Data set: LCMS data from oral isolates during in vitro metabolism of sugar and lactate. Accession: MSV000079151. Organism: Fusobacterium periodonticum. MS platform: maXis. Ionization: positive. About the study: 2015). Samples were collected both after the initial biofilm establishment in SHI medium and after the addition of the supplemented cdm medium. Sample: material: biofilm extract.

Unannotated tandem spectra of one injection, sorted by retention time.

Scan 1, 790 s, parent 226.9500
strong (>30%): 225.1357 198.1029 185.1073 184.1959 181.9527 171.1671 168.1471 158.9672 115.8550 114.1284 107.9651 101.9609 98.9608 90.9756

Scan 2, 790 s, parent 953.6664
strong (>30%): 953.6738
medium (5-30%): 951.4614 432.3035 427.8542 423.9524 406.9242 380.9674 333.1982 270.9825 260.0511 243.9375 218.9820 176.0682 158.9672

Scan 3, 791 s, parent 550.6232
strong (>30%): 550.6288
medium (5-30%): 548.6249 547.3760 539.0179 537.9280 508.3430 481.9118 462.8742 350.2976 330.9134 298.3439 273.1458 227.2099 226.9538

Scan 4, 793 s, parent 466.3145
strong (>30%): 466.3158
medium (5-30%): 464.4190 464.2372 463.3491 463.3200 439.2362 424.1685 419.3211 349.3400 331.0320 270.9799 270.3139 264.9256 240.2643

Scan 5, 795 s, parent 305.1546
strong (>30%): 305.1576
medium (5-30%): 303.3048 303.1402 288.1642 286.2551 276.1202 265.0846 239.1644 207.2135
weak (<5%): 241.8372 201.1619 135.1186

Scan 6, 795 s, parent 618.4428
strong (>30%): 150.1273
medium (5-30%): 618.4471 616.5670 615.4371 540.0043 477.9892 396.0252 393.9765 362.9394 267.9372 264.2622 257.2128 155.0071 95.0832

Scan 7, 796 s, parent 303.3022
strong (>30%): 303.2992 301.2143 289.1515 247.2368 235.2318 233.9090 179.1205 173.1095 135.1163 123.1135 107.0837 102.0873

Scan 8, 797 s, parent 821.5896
strong (>30%): 821.5950
medium (5-30%): 818.6898 818.6129 771.7807 480.5559 415.2803 414.2629 413.2633 377.2737 360.3166 226.9592 217.1184 184.0746 137.0036

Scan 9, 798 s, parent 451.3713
strong (>30%): 451.3754 413.2625
medium (5-30%): 449.3331 414.2810 406.3092 382.3156 350.3042 334.2554 276.3384 243.9338 196.0767 184.9823 165.9090 150.1300

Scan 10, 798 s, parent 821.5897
strong (>30%): 821.5953
medium (5-30%): 764.5709 640.6068 639.5883 638.5955 619.8729 500.3726 481.3309 390.3817 277.8889 226.9470 206.0576 150.1251 135.1023

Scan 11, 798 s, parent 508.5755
strong (>30%): 508.5790
medium (5-30%): 506.5858 383.3319 306.8950 265.9633 257.3073 254.2802 244.9856 226.9485 217.1124 150.1324 135.0029 132.9825 107.9649

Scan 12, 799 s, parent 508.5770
strong (>30%): 508.5805
medium (5-30%): 506.5756 469.2849 419.8143 392.2516 314.1719 313.9780 270.3138 239.1457 222.1914 204.9648 200.9529 188.0647 107.9731

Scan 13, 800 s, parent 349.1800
strong (>30%): 349.1823
medium (5-30%): 347.3166 347.1661 325.1345 304.9247 304.2959 265.9632 138.9086

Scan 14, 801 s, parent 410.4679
strong (>30%): 410.4712 184.0762
medium (5-30%): 408.1770 408.0926 370.3131 369.2263 362.1854 335.3080 264.2670 256.9213 215.2573 213.1136 154.0744 125.0059

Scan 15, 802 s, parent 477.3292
strong (>30%): 477.3322 475.3244 135.0005
medium (5-30%): 474.8209 445.8186 435.3200 270.9754 226.9498 226.0145 162.9439 158.9801 150.1354 134.0959 131.0892

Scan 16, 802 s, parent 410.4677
strong (>30%): 410.4732
medium (5-30%): 370.3214 368.1607 330.9785 265.2770 264.2634 255.9305 223.1423 211.0590 185.0801 184.0699 174.1404 135.0009 124.9979

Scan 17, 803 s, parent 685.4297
strong (>30%): 685.4335
medium (5-30%): 683.4341 669.4361 618.5179 617.5058 616.5656 615.8524 596.3328 492.5028 402.2844 367.1379 243.9561 236.9784 184.0770

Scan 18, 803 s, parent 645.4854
strong (>30%): 645.4910
medium (5-30%): 643.4482 643.4152 610.2053 482.5366 422.8776 366.4214 336.9285 329.2139 328.2541 283.2197 264.2712 173.0783 150.1255

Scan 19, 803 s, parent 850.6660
strong (>30%): 784.5773 685.6536 670.6037 666.6132 362.9211 266.0418 265.9736 227.9635 226.9519 200.9521 189.1382 146.9794
medium (5-30%): 667.6196 585.9006

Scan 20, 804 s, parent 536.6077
strong (>30%): 536.6112
medium (5-30%): 534.6000 495.3285 401.9451 354.9016 339.2962 335.3121 329.9619 314.3421 297.8324 284.2968 261.2527 142.1245 129.9887

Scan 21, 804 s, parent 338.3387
strong (>30%): 338.3413 321.3127
medium (5-30%): 284.2990 282.2825 279.3111 268.2601 237.2663 209.1894 150.1257 135.0024 128.1008 107.0838 95.0813 93.0680

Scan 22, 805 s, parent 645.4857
strong (>30%): 645.4878
medium (5-30%): 630.6215 518.9874 472.9100 375.9338 372.9415 287.9685 282.2758 241.2034 226.9583 176.9882 150.1327 138.1242 135.0007

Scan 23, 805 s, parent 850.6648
strong (>30%): 850.6698 189.1390
medium (5-30%): 848.6210 848.5225 790.5432 684.6531 670.6050 649.6257 274.8982 232.9240 226.9500 190.1420 172.9578 150.1254

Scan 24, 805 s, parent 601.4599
strong (>30%): 601.4660
medium (5-30%): 599.4810 545.3661 531.3516 447.9134 438.1865 378.9311 336.9377 301.1800 281.1434 226.9578 200.9548 178.9955 135.0015

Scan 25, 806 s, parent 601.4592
strong (>30%): 601.4655
medium (5-30%): 599.4760 580.3782 534.4573 511.3804 505.8910 478.3485 462.8839 249.0868 203.9890 158.9659 150.1278 146.9889 135.0025

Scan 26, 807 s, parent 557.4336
strong (>30%): 557.4367
medium (5-30%): 554.8650 476.9998 431.3268 391.9093 294.9347 273.2112 271.9921 270.9745 243.9372 226.9434 201.9531 200.9515 150.1314

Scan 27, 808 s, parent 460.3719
strong (>30%): 460.3683
medium (5-30%): 458.3117 457.3553 432.3153 418.3200 418.2871 402.3797 395.0082 393.3092 340.2937 326.8993 255.9302 197.9793 176.0706

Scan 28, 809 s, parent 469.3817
strong (>30%): 469.3843
medium (5-30%): 467.5388 467.3427 466.5242 336.9350 226.9514
weak (<5%): 466.2343 336.9789 335.2676 320.2403 271.3259 265.9608 236.1575 200.9463

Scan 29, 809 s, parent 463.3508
strong (>30%): 463.3519 461.3349
medium (5-30%): 461.4455 460.3665 460.3261 363.2843 349.0685 259.9156 242.9339 226.9449 179.0032 159.9646 158.9593 135.0026

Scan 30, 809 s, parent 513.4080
strong (>30%): 513.4083
medium (5-30%): 510.5843 510.3110 475.3281 466.4868 415.7993 379.9027 311.1246 269.1241 244.9762 243.9555 243.9332 226.9527 175.9489
